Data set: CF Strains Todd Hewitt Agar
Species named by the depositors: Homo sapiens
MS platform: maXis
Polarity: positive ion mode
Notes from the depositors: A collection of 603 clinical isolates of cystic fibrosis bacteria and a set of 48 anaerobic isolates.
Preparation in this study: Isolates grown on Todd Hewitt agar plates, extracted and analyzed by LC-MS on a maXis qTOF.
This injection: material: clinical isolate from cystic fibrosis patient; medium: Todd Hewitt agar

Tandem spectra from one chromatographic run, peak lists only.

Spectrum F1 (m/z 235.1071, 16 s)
Intense, over 20%: 93.041, 110.065. Moderate, 5 to 20%: 82.051, 83.055, 98.055, 108.050, 111.069, 118.077, 119.055, 121.032, 125.064, 126.035, 153.057, 154.065, 162.095, 217.096, 217.117, 218.084, 221.042, 235.104. Faint, up to 5%: 123.052, 190.086.

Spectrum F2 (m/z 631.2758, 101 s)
Intense, over 20%: 263.104, 264.109, 369.174, 631.275. Moderate, 5 to 20%: 129.100, 188.076, 194.049, 199.103, 201.152, 226.103, 233.131, 240.134, 245.092, 262.004, 265.108, 342.190, 351.178, 368.217, 370.161, 400.190, 402.208, 617.254.

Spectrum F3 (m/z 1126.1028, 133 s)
Intense, over 20%: 188.070, 205.096, 206.098, 922.005. Moderate, 5 to 20%: 116.067, 117.871, 118.061, 146.060, 189.074, 203.054, 204.977, 280.157, 346.207, 396.891, 432.239, 509.110, 562.253, 600.245, 601.244, 709.757, 752.071, 923.003.

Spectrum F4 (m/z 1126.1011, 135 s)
Intense, over 20%: 188.073, 205.095, 922.010. Moderate, 5 to 20%: 146.060, 189.074, 203.097, 203.134, 206.100, 227.084, 358.193, 391.201, 437.229, 446.103, 525.340, 573.185, 590.186, 596.253, 622.342, 791.829, 922.061, 922.167, 923.011.

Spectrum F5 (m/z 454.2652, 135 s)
Intense, over 20%: 98.976, 116.073, 129.100, 181.108, 188.069, 211.867, 215.141, 227.080, 228.128, 229.154, 230.144, 244.127, 248.065, 269.160. Moderate, 5 to 20%: 136.071, 147.069, 184.146, 202.098, 210.014, 216.139, 224.161, 245.106.

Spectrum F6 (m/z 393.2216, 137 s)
Intense, over 20%: 53.036, 86.099, 99.046, 110.072, 120.079, 129.100, 136.076, 146.059, 150.091, 164.102, 171.118, 188.071, 198.112, 212.120, 213.130, 230.135, 309.179. Moderate, 5 to 20%: 196.020, 213.081, 217.140, 226.153, 261.117.

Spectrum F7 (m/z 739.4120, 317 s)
Intense, over 20%: 211.151, 219.110, 227.110, 229.156, 273.134, 301.127, 302.128, 305.130, 398.180, 439.291. Moderate, 5 to 20%: 183.148, 183.173, 213.092, 214.767, 230.156, 236.136, 342.176, 399.178, 440.295, 557.600, 583.002, 690.322.

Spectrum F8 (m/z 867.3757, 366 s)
Intense, over 20%: 453.169, 454.171. Moderate, 5 to 20%: 437.194, 455.170. Faint, up to 5%: 438.195.

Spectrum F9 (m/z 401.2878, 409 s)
Intense, over 20%: 296.295, 401.285. Moderate, 5 to 20%: 81.072, 81.087, 135.009, 142.933, 154.932, 160.094, 164.866, 170.096, 176.066, 228.973, 229.157, 262.864, 281.247, 284.181, 293.172, 296.349, 297.298, 298.231, 299.303, 312.975.

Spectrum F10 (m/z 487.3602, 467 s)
Intense, over 20%: 487.361. Moderate, 5 to 20%: 115.965, 134.997, 185.980, 199.142, 218.963, 235.147, 237.825, 242.025, 250.945, 283.258, 295.241, 325.028, 330.947, 341.940, 345.238, 349.142, 355.249, 400.933, 425.159, 447.313, 460.275.

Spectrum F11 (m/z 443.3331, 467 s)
Intense, over 20%: 340.321, 443.335. Moderate, 5 to 20%: 102.051, 140.084, 141.064, 146.054, 149.034, 149.131, 155.145, 157.082, 169.013, 203.023, 237.145, 255.040, 269.137, 275.208, 283.259, 285.264, 340.358, 361.236, 387.334, 440.405.

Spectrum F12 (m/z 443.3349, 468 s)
Intense, over 20%: 443.331. Moderate, 5 to 20%: 84.080, 93.074, 102.090, 159.117, 164.932, 166.916, 218.216, 228.943, 256.922, 280.913, 281.286, 282.277, 284.266, 301.301, 316.014, 321.037, 322.117, 329.408, 340.281, 340.320, 436.302.

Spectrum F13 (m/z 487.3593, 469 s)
Intense, over 20%: 487.360. Moderate, 5 to 20%: 86.095, 121.093, 124.122, 133.059, 154.070, 162.054, 176.071, 182.789, 189.015, 193.997, 204.061, 233.034, 242.278, 246.025, 284.278, 374.196, 393.291, 409.271, 428.996, 429.202, 477.948.

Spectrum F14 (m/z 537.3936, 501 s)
Intense, over 20%: 497.279, 498.283. Moderate, 5 to 20%: 175.015, 184.981, 194.102, 220.962, 242.279, 251.041, 282.275, 296.791, 299.062, 309.168, 311.314, 321.056, 330.886, 352.177, 363.172, 385.162, 436.710, 441.218, 443.052, 537.401.

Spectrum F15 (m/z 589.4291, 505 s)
Intense, over 20%: 589.427. Moderate, 5 to 20%: 102.055, 111.083, 117.089, 158.103, 168.105, 169.127, 175.136, 178.116, 201.114, 231.096, 311.258, 311.288, 341.305, 363.167, 459.265, 459.325, 460.327, 497.272, 498.288, 549.492, 587.542.

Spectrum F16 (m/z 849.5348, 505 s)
Intense, over 20%: 263.148, 353.264, 519.262, 520.266. Moderate, 5 to 20%: 97.063, 184.068, 185.127, 255.192, 315.001, 350.258, 383.697, 405.268, 465.360, 475.293, 484.215, 497.312, 503.185, 517.361, 519.332, 520.209, 521.273, 548.458.

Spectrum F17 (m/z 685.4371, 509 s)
Intense, over 20%: 353.265, 354.270, 685.433. Moderate, 5 to 20%: 242.285, 355.276. Faint, up to 5%: 95.085, 211.243, 249.141, 353.315, 679.291.

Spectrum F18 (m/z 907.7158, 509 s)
Intense, over 20%: 465.355, 466.359, 467.363. Moderate, 5 to 20%: 124.087, 145.042, 162.052, 205.131, 214.914, 242.293, 300.973, 301.125, 341.154, 354.258, 371.985, 416.997, 423.726, 449.270, 467.219, 468.354, 519.270, 573.976, 816.464.

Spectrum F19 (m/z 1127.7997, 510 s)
Intense, over 20%: 465.354, 466.360. Moderate, 5 to 20%: 51.998, 146.913, 211.139, 311.254, 347.355, 353.258, 361.006, 398.898, 405.032, 423.980, 466.184, 467.356, 468.302, 469.159, 674.796, 762.910, 799.034, 829.025, 908.923, 1081.790.

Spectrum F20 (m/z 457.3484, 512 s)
Intense, over 20%: 457.348. Moderate, 5 to 20%: 81.078, 93.877, 119.091, 123.116, 129.051, 176.071, 185.906, 190.043, 206.091, 233.091, 245.199, 253.207, 255.226, 265.140, 295.223, 339.170, 341.285, 342.933, 411.284, 421.281, 455.319.

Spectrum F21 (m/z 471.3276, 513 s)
Intense, over 20%: 140.063, 307.109, 311.296, 363.164, 469.449, 471.324. Moderate, 5 to 20%: 102.091, 103.096, 111.120, 124.113, 138.902, 141.069, 176.034, 209.133, 307.069, 345.123, 357.173, 359.141, 368.356, 413.254, 428.300, 469.386.

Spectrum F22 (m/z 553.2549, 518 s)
Intense, over 20%: 553.257. Moderate, 5 to 20%: 80.945, 107.970, 120.087, 132.104, 171.097, 206.939, 243.103, 252.977, 282.026, 284.271, 290.929, 300.800, 301.145, 338.907, 386.872, 418.923, 419.174, 427.309, 437.208, 511.256, 526.885.

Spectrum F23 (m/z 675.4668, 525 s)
Intense, over 20%: 675.462. Moderate, 5 to 20%: 85.102, 87.040, 135.001, 140.955, 175.136, 176.066, 184.071, 186.126, 253.255, 293.277, 325.276, 350.213, 351.219, 371.160, 375.250, 382.253, 406.902, 479.305, 617.076, 632.399, 641.938.

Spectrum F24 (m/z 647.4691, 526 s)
Intense, over 20%: 647.473. Moderate, 5 to 20%: 133.087, 135.008, 140.070, 177.019, 181.952, 184.076, 232.161, 244.124, 265.170, 281.963, 283.267, 311.335, 345.021, 370.204, 400.007, 422.295, 433.310, 582.221, 591.428, 645.328, 645.417.

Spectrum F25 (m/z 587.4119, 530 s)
Intense, over 20%: 587.413. Moderate, 5 to 20%: 110.033, 156.167, 157.085, 198.091, 203.134, 206.054, 219.923, 227.164, 236.130, 283.266, 311.292, 327.222, 335.250, 425.011, 430.158, 449.227, 509.989, 533.458, 576.521, 584.885, 585.393.

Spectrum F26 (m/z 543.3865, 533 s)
Intense, over 20%: 256.260, 543.388. Moderate, 5 to 20%: 82.943, 87.046, 116.076, 123.123, 135.015, 172.032, 211.153, 224.018, 239.124, 254.088, 281.066, 284.297, 285.297, 309.919, 311.295, 395.961, 471.136, 487.381, 541.523, 541.535.

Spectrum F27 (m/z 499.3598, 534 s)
Intense, over 20%: 499.359. Moderate, 5 to 20%: 283.283, 364.166, 463.415, 483.812, 496.323, 497.341. Faint, up to 5%: 58.901, 101.139, 122.071, 184.168, 240.170, 244.991, 251.244, 254.237, 309.359, 357.009, 441.120, 444.785, 456.767, 463.329, 497.839.

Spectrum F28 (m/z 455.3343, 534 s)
Intense, over 20%: 455.332. Moderate, 5 to 20%: 84.080, 98.996, 103.038, 109.103, 111.089, 113.059, 125.099, 148.084, 163.144, 171.087, 176.074, 181.839, 182.913, 204.058, 255.154, 262.139, 301.115, 314.277, 330.137, 383.934, 453.328.

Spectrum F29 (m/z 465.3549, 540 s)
Intense, over 20%: 465.354. Moderate, 5 to 20%: 89.079, 155.103, 221.148, 243.090, 248.184, 268.971, 311.288, 353.234, 354.235, 355.785. Faint, up to 5%: 84.078, 124.111, 132.123, 209.176, 275.096, 284.083, 351.210, 358.784, 381.472, 428.305, 445.359.

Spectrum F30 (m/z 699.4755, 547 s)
Intense, over 20%: 81.072, 175.135, 325.273, 378.276, 448.283, 561.520, 699.474. Moderate, 5 to 20%: 101.963, 117.091, 133.070, 135.010, 157.097, 214.112, 215.143, 216.141, 233.176, 244.167, 244.198, 271.185, 287.197, 371.029, 384.747.

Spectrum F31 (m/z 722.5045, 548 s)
Intense, over 20%: 685.432. Moderate, 5 to 20%: 64.990, 122.064, 133.068, 145.998, 162.903, 185.040, 223.884, 293.280, 311.994, 402.199, 496.264, 549.516, 552.388, 577.590, 578.523, 659.926, 685.554, 686.432, 719.328, 719.619, 720.195.

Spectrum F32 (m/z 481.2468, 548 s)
Intense, over 20%: 481.244. Moderate, 5 to 20%: 125.094, 135.008, 153.032, 179.107, 213.136, 235.043, 238.847, 275.075, 276.184, 347.161, 392.306, 425.182, 458.731. Faint, up to 5%: 133.061, 258.204, 276.085, 321.946, 421.187, 426.229, 447.387, 479.370.

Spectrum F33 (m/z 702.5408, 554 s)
Intense, over 20%: 184.072, 325.271, 326.271, 699.476, 699.977. Moderate, 5 to 20%: 115.076, 133.083, 177.162, 251.233, 263.299, 284.811, 293.287, 294.282, 297.088, 301.176, 353.314, 362.990, 376.263, 405.227, 463.799, 563.516, 577.638.

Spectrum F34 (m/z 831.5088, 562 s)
Intense, over 20%: 831.509. Moderate, 5 to 20%: 85.064, 162.042, 165.111, 166.108, 219.195, 229.187, 268.864, 285.820, 311.287, 319.217, 334.981, 435.004, 468.425, 483.655, 603.298, 670.456, 691.411, 828.453. Faint, up to 5%: 144.812, 173.077, 529.861.

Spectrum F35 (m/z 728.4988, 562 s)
Intense, over 20%: 685.437, 686.438. Moderate, 5 to 20%: 117.092, 133.086, 166.088, 175.132, 184.071, 186.124, 210.124, 215.143, 233.180, 244.158, 254.136, 687.442, 688.443, 726.513, 728.498. Faint, up to 5%: 157.112, 293.199, 358.773, 498.425, 677.095.

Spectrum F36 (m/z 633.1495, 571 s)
Intense, over 20%: 633.147. Moderate, 5 to 20%: 87.042, 129.090, 167.057, 222.136, 223.064, 224.064, 272.943, 285.009, 286.999, 288.020, 295.039, 300.183, 311.299, 346.794, 356.100, 357.069, 359.073, 375.069, 390.300, 533.329, 631.405.

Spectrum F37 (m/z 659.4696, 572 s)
Intense, over 20%: 495.262, 551.329, 659.471. Moderate, 5 to 20%: 311.291, 313.298, 439.204, 607.388, 608.381, 656.432, 657.445. Faint, up to 5%: 133.084, 157.122, 179.123, 184.068, 218.107, 242.839, 297.201, 309.856, 357.733, 383.144, 400.284, 551.405.

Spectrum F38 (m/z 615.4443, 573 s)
Intense, over 20%: 615.442. Moderate, 5 to 20%: 87.043, 166.084, 176.063, 188.095, 227.163, 260.089, 288.817, 307.028, 312.335, 345.178, 403.201, 498.295, 547.828, 575.524, 611.842, 611.907. Faint, up to 5%: 149.002, 215.105, 262.097, 464.309, 489.380.

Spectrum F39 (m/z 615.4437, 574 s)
Intense, over 20%: 615.442. Moderate, 5 to 20%: 210.111, 221.044, 249.150. Faint, up to 5%: 89.057, 101.072, 113.133, 148.932, 184.889, 190.049, 215.164, 241.173, 243.131, 255.193, 285.244, 296.897, 309.136, 312.297, 312.367, 313.299, 414.783, 457.303.

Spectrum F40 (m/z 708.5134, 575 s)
Intense, over 20%: 495.265, 551.326, 552.329, 607.389, 608.389, 663.454, 664.455. Moderate, 5 to 20%: 86.101, 113.027, 183.917, 194.127, 199.130, 356.168, 375.189, 429.293, 491.111, 496.275, 537.311, 553.331, 609.394, 705.503, 706.566.

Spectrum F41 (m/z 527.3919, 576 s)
Intense, over 20%: 527.392. Moderate, 5 to 20%: 172.113, 251.944, 311.293, 314.281, 468.121. Faint, up to 5%: 115.076, 172.090, 185.888, 232.955, 240.081, 240.241, 255.240, 256.257, 267.119, 312.300, 321.654, 387.228, 425.237, 474.275, 503.037, 525.292.

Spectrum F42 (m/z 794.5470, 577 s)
Intense, over 20%: 551.335, 552.336, 607.390, 608.393, 663.451, 664.455. Moderate, 5 to 20%: 86.099, 109.107, 124.034, 130.102, 130.160, 131.035, 175.136, 284.261, 389.249, 458.396, 495.265, 496.263, 553.326, 607.543, 609.404, 665.467.

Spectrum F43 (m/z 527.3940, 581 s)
Intense, over 20%: 133.084, 421.260, 527.389. Moderate, 5 to 20%: 127.085, 146.905, 175.997, 177.080, 181.951, 186.886, 217.186, 268.134, 291.937, 308.112, 363.130, 374.222, 419.248, 450.218, 470.383, 481.263, 513.361, 525.356, 525.421.

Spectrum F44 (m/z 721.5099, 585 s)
Intense, over 20%: 148.956, 239.238, 383.116, 495.268, 577.526, 607.400, 663.460, 685.434. Moderate, 5 to 20%: 115.076, 162.047, 193.090, 203.122, 239.066, 293.292, 301.967, 329.235, 383.151, 473.284, 485.177, 585.482, 607.254, 682.475.

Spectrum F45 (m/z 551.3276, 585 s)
Intense, over 20%: 551.327. Moderate, 5 to 20%: 241.077. Faint, up to 5%: 81.067, 102.029, 119.087, 132.102, 133.096, 135.001, 137.100, 184.916, 242.285, 258.164, 269.216, 283.270, 289.196, 307.265, 394.321, 436.303, 509.294, 530.850, 534.300, 549.291.

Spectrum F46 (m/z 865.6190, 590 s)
Intense, over 20%: 865.622. Moderate, 5 to 20%: 116.067, 147.009, 152.104, 161.117, 196.006, 199.127, 246.090, 257.212, 281.119, 304.983, 309.810, 342.911, 355.219, 411.744, 482.998, 487.671, 546.936, 575.963, 620.320, 713.872, 780.208.

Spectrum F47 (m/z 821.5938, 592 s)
Intense, over 20%: 821.595. Moderate, 5 to 20%: 47.047, 87.046, 89.057, 163.098, 201.110, 215.135, 229.135, 233.177, 301.118, 308.905, 346.773, 373.903, 385.739, 418.988, 430.191, 645.802, 685.422, 687.427, 756.528, 815.384, 819.140.

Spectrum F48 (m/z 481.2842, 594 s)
Intense, over 20%: 481.283. Moderate, 5 to 20%: 97.102, 128.031, 130.915, 135.001, 158.026, 158.096, 176.066, 184.887, 187.153, 222.151, 225.085, 232.139, 235.123, 236.090, 242.279, 263.159, 277.223, 283.036, 309.279, 439.306, 479.245.

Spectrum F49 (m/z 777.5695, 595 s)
Intense, over 20%: 117.090, 233.171, 291.207, 773.582, 777.566. Moderate, 5 to 20%: 65.080, 107.964, 143.077, 145.054, 176.063, 186.118, 229.138, 234.182, 284.815, 313.281, 363.199, 467.291, 528.393, 607.427, 611.873, 771.720, 774.599.

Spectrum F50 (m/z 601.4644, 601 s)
Intense, over 20%: 601.464. Moderate, 5 to 20%: 87.044, 116.992, 121.098, 133.107, 137.132, 164.921, 239.081, 248.977, 262.829, 300.994, 327.197, 358.223, 379.305, 437.208, 441.225, 483.379, 485.348, 565.322, 582.350, 597.385, 599.446.

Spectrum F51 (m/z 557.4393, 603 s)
Intense, over 20%: 557.437. Moderate, 5 to 20%: 87.044, 133.087, 177.070, 215.065, 229.120, 243.854, 248.081, 262.874, 283.166, 290.269, 302.825, 312.181, 359.217, 457.294, 490.556, 515.336, 536.374, 546.402, 554.372, 555.397, 555.444.

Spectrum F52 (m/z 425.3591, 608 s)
Intense, over 20%: 425.357. Moderate, 5 to 20%: 68.102, 95.101, 123.912, 145.047, 149.048, 163.073, 177.088, 184.197, 197.021, 198.186, 235.138, 254.097, 266.077, 276.168, 278.151, 324.312, 325.197, 354.216, 369.152, 401.901, 421.237.

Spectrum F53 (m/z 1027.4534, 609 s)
Intense, over 20%: 859.536, 860.538. Moderate, 5 to 20%: 246.833, 355.283, 367.199, 425.225, 472.959, 475.188, 584.381, 623.458, 668.448, 712.349, 794.141, 805.458, 859.678, 860.622, 860.798, 861.553, 863.530, 885.687, 942.623, 1025.659.

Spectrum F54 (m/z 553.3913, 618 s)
Intense, over 20%: 282.279, 283.268, 313.287, 550.627, 551.404, 551.624, 553.388. Moderate, 5 to 20%: 97.100, 118.083, 132.107, 197.113, 199.142, 231.132, 234.170, 421.364, 534.405, 535.260, 549.864, 549.981, 550.875, 551.259, 551.460.

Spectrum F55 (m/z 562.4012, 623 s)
Intense, over 20%: 282.278, 307.108, 310.311, 363.172, 419.234, 559.515, 560.519. Moderate, 5 to 20%: 123.042, 189.094, 222.836, 281.293, 283.286, 299.298, 309.318, 310.362, 311.326, 327.328, 420.229, 476.298, 559.348, 559.380, 560.855.

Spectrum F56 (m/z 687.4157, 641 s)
Intense, over 20%: 685.430, 687.413. Moderate, 5 to 20%: 86.099, 117.091, 132.100, 157.092, 200.116, 256.916, 282.274, 352.979, 373.235, 383.268, 446.707, 519.275, 542.987, 549.407, 584.996, 658.233, 669.455, 684.319, 684.480, 685.287.

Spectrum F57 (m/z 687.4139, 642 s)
Intense, over 20%: 685.439, 687.415. Moderate, 5 to 20%: 87.040, 132.105, 135.004, 195.006, 237.054, 255.157, 268.968, 271.851, 285.933, 286.818, 288.179, 329.012, 335.283, 350.243, 355.272, 484.188, 531.312, 602.478, 645.370, 685.097.

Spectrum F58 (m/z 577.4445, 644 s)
Intense, over 20%: 293.208, 577.443. Moderate, 5 to 20%: 116.106, 119.848, 135.004, 184.981, 251.169, 265.177, 266.173, 268.727, 284.805, 285.242, 294.210, 307.105, 313.274, 321.204, 337.226, 349.280, 447.965, 568.247, 575.352, 575.419.

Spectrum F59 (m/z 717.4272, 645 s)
Intense, over 20%: 497.277, 647.429, 649.438, 669.410, 670.414, 671.399, 702.400, 717.424. Moderate, 5 to 20%: 134.020, 195.009, 414.930, 441.297, 480.313, 481.240, 482.269, 514.243, 670.170, 687.425, 687.498, 688.409, 703.411, 715.446.

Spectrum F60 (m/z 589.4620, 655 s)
Intense, over 20%: 587.547. Moderate, 5 to 20%: 117.090, 175.036, 176.063, 307.223, 313.193, 325.330, 349.239, 350.180, 356.300, 371.257, 437.787, 438.286, 460.327, 480.260, 493.326, 565.899, 582.390, 586.162, 586.653, 587.426, 587.642.

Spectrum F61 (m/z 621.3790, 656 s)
Intense, over 20%: 313.182, 314.180, 553.390, 619.368. Moderate, 5 to 20%: 74.033, 104.998, 118.088, 137.130, 141.102, 170.181, 195.101, 263.203, 273.192, 279.107, 331.154, 345.205, 553.540, 554.387, 555.398, 583.513, 619.483, 621.375.

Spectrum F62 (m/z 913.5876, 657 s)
Intense, over 20%: 913.589. Moderate, 5 to 20%: 193.118, 311.263, 312.261, 550.486. Faint, up to 5%: 87.042, 101.072, 131.038, 169.982, 175.036, 305.158, 311.297, 313.273, 549.504, 550.556, 553.394, 568.490, 725.951, 734.988, 800.953, 911.084, 911.597.

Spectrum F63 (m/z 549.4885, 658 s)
Intense, over 20%: 313.181. Moderate, 5 to 20%: 263.198. Faint, up to 5%: 151.970, 263.242, 314.185.
